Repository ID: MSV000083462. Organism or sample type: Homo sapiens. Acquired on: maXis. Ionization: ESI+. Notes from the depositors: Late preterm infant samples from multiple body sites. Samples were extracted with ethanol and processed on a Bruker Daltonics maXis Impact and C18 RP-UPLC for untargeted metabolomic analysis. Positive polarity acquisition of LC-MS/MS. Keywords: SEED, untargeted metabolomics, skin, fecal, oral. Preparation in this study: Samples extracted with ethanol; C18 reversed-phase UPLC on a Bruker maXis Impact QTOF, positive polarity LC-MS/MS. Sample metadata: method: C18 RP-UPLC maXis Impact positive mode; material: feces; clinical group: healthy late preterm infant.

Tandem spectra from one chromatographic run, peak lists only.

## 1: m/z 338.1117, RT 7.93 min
338.1117 100
335.3107 66
336.3124 36
116.9867 32
98.9760 30
158.9982 29
137.1342 23

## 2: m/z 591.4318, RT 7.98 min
411.3665 100
412.3698 33
589.4348 26
413.3741 5
429.3770 4

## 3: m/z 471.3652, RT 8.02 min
471.3679 100
411.3291 33
369.3161 16
412.3319 12
437.3434 11
370.3235 6
469.3453 5
393.3217 5
435.3287 4
383.3377 4
197.0108 3
413.3387 3
455.3491 3
454.3435 3
151.0038 3
453.3409 3
189.1146 3
436.3350 3

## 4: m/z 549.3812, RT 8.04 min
549.3815 100
546.4107 14
547.4104 4
547.3653 4
337.1078 2
545.4071 1
421.2189 1
111.0432 1
422.2275 1
133.0880 1
547.3179 1
546.4874 1

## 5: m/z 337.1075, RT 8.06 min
337.1086 100
335.3459 24
135.1213 5

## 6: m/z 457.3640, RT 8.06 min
455.3555 100
421.3504 27
437.3457 15
439.3595 10
422.3534 10
438.3485 4
175.1496 4
440.3656 4
193.1604 4
403.3409 3
215.1460 3

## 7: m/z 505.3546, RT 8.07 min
505.3549 100
502.3862 13
503.3909 6
503.3462 2
337.1645 2
109.1032 1
127.0382 1
377.1971 1
186.0878 1
89.0597 1
501.3862 1
149.1338 1
101.0585 1
135.0823 1
156.0834 1

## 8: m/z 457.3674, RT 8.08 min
455.3560 100
421.3501 36
437.3459 16
422.3530 13
439.3609 12
215.1446 5
440.3632 5
173.1343 4
133.1025 4
193.1604 4
175.1483 4
403.3379 4
121.1018 4
187.1491 4
135.1179 3
149.1339 3
438.3462 3

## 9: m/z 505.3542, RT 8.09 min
505.3548 100
502.3842 52
503.3843 18
501.3820 3

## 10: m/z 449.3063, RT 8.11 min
449.3073 100
89.0620 4
389.3461 3
95.0863 3
362.2556 3
133.0870 2
147.1177 2
321.2387 2
171.1375 2
405.3249 2
447.3005 2
151.0748 2
85.1026 2
447.3497 2
182.9529 2
417.3407 1
109.1000 1
393.3555 1

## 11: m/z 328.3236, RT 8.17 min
310.3156 100
311.2976 76
95.0872 19
149.0621 18
312.2981 16
328.3256 10
71.0880 9
81.0721 8
85.1006 8
109.1039 7
62.0630 6
267.2662 6
111.1206 5
79.0569 5
310.2510 5

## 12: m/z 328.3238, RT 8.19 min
310.3116 100
311.2986 65
95.0869 21
312.3024 14
85.1020 13
109.1030 13
149.0610 11
328.3252 10
81.0715 8
62.0623 6
71.0887 6
105.0343 6
83.0881 5

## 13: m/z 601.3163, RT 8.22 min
601.3167 100
315.0991 36
545.2543 16
259.0363 14
527.2435 13
179.0692 11
499.2477 10
471.1794 9
599.4169 6
316.1029 5
546.2563 4
501.2619 4
528.2473 4
500.2532 3
443.1827 3
177.0296 3
472.1854 2
445.2005 2

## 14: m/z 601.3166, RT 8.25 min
601.3168 100
315.0995 39
545.2542 17
259.0357 16
527.2430 16
499.2475 12
179.0693 12
471.1791 10
528.2466 5
546.2567 5
501.2615 5
316.1039 4
443.1840 4
500.2512 4
177.0297 3
599.4185 2
472.1841 2
445.2002 2

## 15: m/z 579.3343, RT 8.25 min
262.9972 100
180.9909 45
235.0019 34
244.9861 20
319.0601 13
237.0542 10
199.0019 10
219.0070 9
264.0005 8
162.9804 7
216.9904 7
152.9961 7
449.1972 7
375.1223 5
393.1331 5
291.0653 4
281.0083 4
191.0122 3

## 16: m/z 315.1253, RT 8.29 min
149.0609 100
105.0346 35
150.0644 10

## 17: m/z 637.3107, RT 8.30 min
581.2473 100
637.3105 37
393.0892 36
582.2507 32
525.1843 31
337.0263 27
526.1866 9
147.1180 9
394.0934 6
469.1198 6
583.2531 6
239.0480 5
338.0298 4

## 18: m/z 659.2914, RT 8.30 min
659.2924 100
657.4584 48
656.4386 3
657.3311 3
639.3195 3
391.1667 3
133.0861 2
583.2507 2
581.2501 2
147.1225 2
109.1015 2
184.0801 2

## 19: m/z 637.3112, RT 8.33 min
581.2476 100
393.0894 43
637.3116 41
582.2515 37
525.1859 37
337.0257 29
147.1179 10
526.1885 9
583.2548 7
394.0922 7
469.1214 7
239.0467 5
338.0298 4
635.4064 3
189.1649 3

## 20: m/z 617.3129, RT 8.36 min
617.3115 100
540.0107 40
315.0990 30
615.4434 22
269.1382 22
614.4317 22
558.0208 18
477.9945 17
259.0365 13
561.2440 13
389.1754 11
179.0697 11
543.2400 8
393.9771 8
275.0319 7
455.9927 7
487.1741 7
475.9951 6

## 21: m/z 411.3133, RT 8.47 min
411.3112 100
191.1084 8
409.3136 7
159.1185 6
173.0957 6
95.0864 6
107.0849 5
147.1151 4
393.3274 4
109.0667 4
133.1029 3
135.1162 3
324.2838 3
119.0879 3
123.1164 3
161.1336 3
121.1003 3
93.0709 3

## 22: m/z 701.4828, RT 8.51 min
701.4858 100
699.4691 7
698.4777 4
184.0769 4
310.2841 3
365.1338 3
309.2794 3
572.5269 2
168.0670 2
133.0849 2
439.3827 2
117.0924 2
149.0615 1
204.0887 1
697.9249 1
554.5137 1
699.3741 1
261.1282 1

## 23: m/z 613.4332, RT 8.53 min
613.4316 100
611.4117 14
611.9133 10
317.1714 4
610.3442 2
310.2837 2
610.4102 1
275.1110 1
610.9090 1
611.4979 1
427.3602 1
177.1111 1
133.1032 1
311.2845 1
203.0176 1
109.1015 1
133.0851 1
149.0618 1

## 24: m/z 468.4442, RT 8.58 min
368.3550 100
468.4434 78
311.2968 64
369.3576 30
328.3230 17
312.2990 15
102.0929 14
123.1172 7
412.3791 4
126.0269 4
85.0664 4
466.3367 3

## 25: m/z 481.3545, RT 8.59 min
481.3534 100
478.3445 5
479.3269 3
109.1013 2
111.1186 2
125.0981 2

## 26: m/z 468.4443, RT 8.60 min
368.3551 100
468.4428 57
311.2951 55
369.3575 27
328.3218 19
312.2984 13
102.0919 13
123.1190 6
329.3254 5
370.3583 5
128.1072 4
85.0642 4
84.0825 3

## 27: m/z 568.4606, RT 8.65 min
368.3541 100
568.4603 33
311.2968 25
369.3573 23
123.1173 15
102.0925 9
312.2999 7
394.3697 6

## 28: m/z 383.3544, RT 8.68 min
109.1019 100
110.1037 10
107.0850 7
81.0714 7
67.0553 6
85.1023 6

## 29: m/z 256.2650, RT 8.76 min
256.2659 100
84.0805 19
238.2544 14
83.0872 9
69.0734 8
70.0665 7
98.0997 7
97.1013 6
81.0727 5

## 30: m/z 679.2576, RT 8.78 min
365.1376 100
337.1073 49
366.1415 23
338.1077 9
498.4542 6
677.4634 5
367.1445 4
675.9544 4

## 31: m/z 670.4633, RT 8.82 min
670.4622 100
667.5145 4
117.0925 4
505.3390 3
668.5195 3
389.2514 3
621.4243 2
175.1357 2
447.2953 2
563.3788 2
331.2125 2
668.4652 2
667.9528 1
233.1741 1
667.3915 1
407.2088 1
157.1053 1
668.9511 1

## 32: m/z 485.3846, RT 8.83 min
485.3853 100
483.3641 2
95.0860 1

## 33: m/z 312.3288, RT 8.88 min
312.3285 100
149.0607 36
105.0337 11
88.0771 11
310.3128 4
150.0638 2
85.1036 1
242.2821 1

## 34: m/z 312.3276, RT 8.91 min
312.3283 100
149.0604 56
105.0341 22
88.0771 18
310.3132 7
116.9722 3
135.1150 3
139.9874 3
135.0819 3
121.1030 3
118.9687 3

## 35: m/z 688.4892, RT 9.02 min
117.0904 100
175.1329 88
505.3360 63
686.4507 63
447.2943 58
389.2526 53
563.3749 42
686.9536 41
233.1774 34
685.4853 32
621.4192 27
331.2087 25
99.0820 25
115.0762 25
157.1212 25
679.4622 24
313.1975 24
506.3401 22

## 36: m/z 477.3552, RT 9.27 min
477.3559 100
475.3171 2
362.1932 2

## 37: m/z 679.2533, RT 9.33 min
365.1360 100
337.1040 43
184.0728 29
366.1398 23
338.1081 11
677.4599 6
185.0761 3
367.1418 3

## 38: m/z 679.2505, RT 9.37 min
365.1363 100
337.1049 43
184.0728 27
366.1402 22
338.1082 10
677.4695 7
367.1414 4

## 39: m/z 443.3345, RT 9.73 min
443.3348 100
441.3216 7
389.1664 7
179.0692 7
315.1039 5
333.1061 4
95.0865 4
441.3712 3
149.1302 3
287.0999 3
259.0351 3
147.1176 2

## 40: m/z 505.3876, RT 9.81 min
505.3847 100
262.2542 25
324.3236 5
503.3542 4
263.2556 4
280.2653 4
250.2535 3
370.3310 3

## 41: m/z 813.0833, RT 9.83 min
117.0916 100
563.3767 97
447.2948 95
621.4173 92
175.1334 90
505.3336 83
389.2498 78
679.4601 69
737.5028 61
186.1232 53
233.1740 47
157.1214 43
157.1038 41
622.4222 36
115.0749 34
795.5483 33
331.2091 31
738.5085 26

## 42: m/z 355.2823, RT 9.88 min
355.2831 100
354.4106 14
354.3770 8
355.3727 6
355.4105 4

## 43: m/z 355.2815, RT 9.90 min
355.2818 100
353.2608 5

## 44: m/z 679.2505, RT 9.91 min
365.1363 100
337.1042 50
366.1403 22
338.1091 9
677.4771 3

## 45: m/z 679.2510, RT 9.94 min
365.1361 100
337.1049 54
366.1390 23
264.2701 9
338.1090 8
677.4602 4
367.1379 3

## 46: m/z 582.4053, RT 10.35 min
264.2692 100
582.4036 66
282.2792 16
252.2702 11
133.0890 8
409.2648 7
447.2914 7
177.1137 6
117.0904 6
157.1010 5
265.2682 5
144.0765 5
438.2896 5
97.1036 4
87.0456 4
89.0618 4
550.4939 4
232.1143 4

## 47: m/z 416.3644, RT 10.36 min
151.0755 100
416.3656 27
150.0677 19
191.1066 18
152.0806 16
177.0912 6

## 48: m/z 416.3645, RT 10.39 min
151.0752 100
416.3648 23
150.0677 20
191.1062 18
152.0800 13
177.0911 6
123.0803 3

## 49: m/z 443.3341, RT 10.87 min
443.3336 100
389.1809 4
441.3186 3

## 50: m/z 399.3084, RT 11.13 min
399.3087 100
396.4167 20
397.4252 8
161.1340 6
147.1174 3
105.0300 3
163.0793 3
81.0714 3
95.0846 3
215.1786 3

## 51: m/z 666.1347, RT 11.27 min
232.1146 100
203.0927 90
174.0727 77
204.0907 47
261.1338 40
175.0739 34
155.0785 33
505.3348 32
447.2949 32
597.3175 29
663.4618 28
621.4219 28
438.2912 24
307.1064 24
251.0576 24
539.2669 22
99.0812 21
249.0644 21

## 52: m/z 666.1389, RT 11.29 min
232.1145 100
174.0720 97
203.0927 78
495.2668 64
117.0904 55
261.1339 55
155.0784 48
663.4610 48
551.3295 38
447.2961 36
204.0911 34
175.0700 32
597.3126 31
389.2499 31
563.3736 29
505.3384 29
664.4672 28
621.4221 27

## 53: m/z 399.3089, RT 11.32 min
399.3081 100
352.6782 15
353.1798 6
248.0711 5
397.2914 4

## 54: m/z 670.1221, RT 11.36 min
667.7881 100
667.4537 72
668.1258 67
668.4611 31
174.0726 15
621.4214 14
655.3530 10
203.0911 9
232.1109 9
209.0314 9
505.3371 8
331.2083 8
249.0612 8
307.1092 8
563.3766 8
481.2282 8
423.1894 7
261.1345 7

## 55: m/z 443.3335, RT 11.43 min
443.3342 100
315.0955 7
389.1732 6
441.3218 4
333.1060 3
259.0325 3
352.6786 3

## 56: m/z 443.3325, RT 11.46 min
443.3348 100
441.3230 4
389.1693 4
179.0703 4
259.0339 3
333.1048 3

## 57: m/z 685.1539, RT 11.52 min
117.0925 100
505.3322 83
438.2888 81
679.4584 79
447.2924 79
175.1322 79
174.0732 72
563.3771 68
621.4188 68
389.2529 63
186.1239 57
409.2653 54
467.3068 52
203.0929 50
232.1149 46
525.3524 44
157.1228 40
262.1320 38

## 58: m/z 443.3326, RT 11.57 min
443.3341 100
97.0275 4
264.2715 4
177.0286 3
181.0507 3
441.3138 3
315.0968 3

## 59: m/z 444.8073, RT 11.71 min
179.0672 100
389.1717 75
315.0978 74
259.0359 69
181.0446 47
145.1019 43
264.2697 42
197.1313 41
171.1199 41

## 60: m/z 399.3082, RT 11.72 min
399.3066 100
147.1155 10
161.1333 5
95.0873 4
397.3879 4
119.0849 4
81.0729 4
109.0995 4
115.9660 4
135.1150 4
133.1011 3
117.9589 3

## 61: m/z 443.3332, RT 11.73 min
443.3331 100
315.0995 6
259.0345 4
389.1714 4
253.1970 3
441.3187 3
197.1296 3
171.1152 3
177.1613 3

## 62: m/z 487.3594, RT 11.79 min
487.3600 100
485.3463 10
115.9637 8
105.0339 6

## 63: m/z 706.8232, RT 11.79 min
706.8210 100
365.1367 46
438.2898 27
679.4577 27
505.3356 23
563.3715 21
621.4175 20
409.2662 20
389.2510 16
438.7904 16
447.2911 16
496.3301 16
175.1327 15
467.8087 15
467.3100 15
380.2473 13
186.1239 12
409.7731 11

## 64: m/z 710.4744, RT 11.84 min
706.8198 100
707.1550 76
365.1369 43
707.4850 43
706.4846 16
563.3799 14
307.1056 11
366.1403 11
174.0677 10
203.0924 10
209.0278 10
233.1122 10
679.4589 10
621.4045 10
232.1161 8
708.1513 8
261.1336 8
309.0995 8

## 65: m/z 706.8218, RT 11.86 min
706.8211 100
365.1374 16
438.2909 16
505.3342 14
563.3772 13
467.3119 13
496.3321 13
679.4617 13
380.2460 12
409.2668 12
389.2503 12
447.2902 11
117.0917 10
621.4185 9
409.7694 8
525.3478 8
467.8071 8
175.1328 8

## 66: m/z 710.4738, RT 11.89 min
706.8222 100
707.1553 85
365.1375 43
707.4920 41
707.8222 15
706.4851 13
621.4174 13
249.0621 11
539.2710 10
505.3342 10
423.1887 10
679.4587 10
597.3146 9
655.3514 8
366.1408 8
209.0314 8
175.0703 8
307.1012 8

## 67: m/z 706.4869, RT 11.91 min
706.4861 100
447.2933 10
365.1381 10
621.4184 8
409.2673 8
679.4614 8
505.3357 8
563.3781 7
117.0912 7
438.2871 7
467.3080 7
389.2497 6
525.3531 6
496.3286 6
380.2486 6
175.1327 5
496.8297 5
99.0816 5

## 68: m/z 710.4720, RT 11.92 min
706.8189 100
707.1566 71
707.4894 33
365.1359 26
706.4917 13
707.8310 8
232.1133 7
307.1065 7
621.4147 6
261.1381 5
423.1896 5
366.1443 5
597.3103 5
174.0715 5
249.0616 5
305.0893 4
679.4537 4
389.2529 4

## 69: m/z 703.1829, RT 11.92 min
438.2895 100
447.2950 91
365.1381 85
117.0913 80
467.3112 79
525.3510 78
409.2675 76
389.2526 72
679.4606 66
496.3311 63
563.3805 63
505.3334 60
621.4194 59
438.7911 56
175.1339 54
380.2467 52
467.8109 45
186.1232 44

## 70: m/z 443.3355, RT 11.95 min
443.3342 100
389.1700 8
441.3207 3
179.0686 3
259.0329 3
315.0954 3
333.1036 2
145.1026 2
371.1550 2

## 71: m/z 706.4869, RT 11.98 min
706.4860 100
365.1359 13
438.2896 8
467.3083 7
525.3531 7
447.2924 6
679.4611 6
621.4211 6
563.3778 6
505.3336 6
389.2517 6
380.2451 6
117.0907 5
496.3293 5
409.2707 5
175.1332 4
554.3726 4
438.7920 4

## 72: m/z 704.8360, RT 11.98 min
365.1368 100
438.2892 89
679.4648 72
447.2893 67
117.0918 59
389.2483 58
505.3344 56
621.4189 56
496.3313 55
467.3083 54
409.2684 50
563.3772 46
409.7672 42
175.1329 42
496.8318 38
380.2447 37
233.1752 37
467.8154 35

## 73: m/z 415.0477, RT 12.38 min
149.0598 100
283.0258 31
105.0333 27
238.9986 17
212.9850 12
150.9847 11
195.0095 11
150.0644 6
230.9940 4
168.9925 3
284.0291 3

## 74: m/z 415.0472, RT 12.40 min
149.0598 100
105.0335 34
283.0273 28
238.9996 15
212.9848 11
150.0636 9
195.0115 7
150.9846 7
168.9945 5
230.9922 5
265.0147 5
194.9741 4
148.9912 3
